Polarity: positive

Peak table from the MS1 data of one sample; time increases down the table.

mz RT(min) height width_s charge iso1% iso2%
669.620 17.11 3.6e1 5 - - -
670.639 17.11 3.2e1 5 - - -
273.174 17.11 2.8e1 3 - - -
528.410 17.11 2.6e1 5 - - -
504.440 17.11 2.3e1 4 - - -
331.216 17.11 1.6e1 6 - - -
105.956 17.11 1.5e1 5 - - -
526.532 17.12 4.2e1 15 - - -
657.604 17.12 4.0e1 7 - - -
533.487 17.12 2.7e1 9 - - -
502.433 17.12 2.0e1 4 - - -
786.667 17.12 1.9e1 5 - - -
481.443 17.12 1.7e1 6 - - -
656.603 17.12 4.7e1 5 - - -
549.507 17.12 4.6e1 8 - - -
357.268 17.12 4.2e1 8 - - -
628.558 17.12 4.1e1 4 - - -
357.263 17.13 5.1e1 14 - - -
630.586 17.13 5.1e1 3 - - -
672.646 17.13 4.7e1 6 - - -
563.534 17.13 4.5e1 7 - - -
600.540 17.13 4.3e1 10 - - -
583.605 17.13 3.1e1 11 - - -
226.954 17.13 1.9e1 5 - - -
747.731 17.13 1.9e1 4 - - -
438.382 17.13 1.6e1 3 - - -
149.935 17.13 1.1e1 3 - - -
720.706 17.14 4.1e1 6 - - -
555.570 17.14 3.2e1 10 - - -
521.481 17.14 2.6e1 3 - - -
665.675 17.15 4.4e1 4 - - -
443.335 17.15 4.4e1 3 - - -
651.662 17.15 4.1e1 5 - - -
734.687 17.15 3.3e1 5 - - -
487.377 17.15 3.3e1 4 - - -
523.491 17.15 3.2e1 5 - - -
570.610 17.15 2.0e1 4 - - -
792.463 17.15 1.1e1 4 - - -
548.512 17.16 4.1e1 5 - - -
586.519 17.16 4.1e1 5 - - -
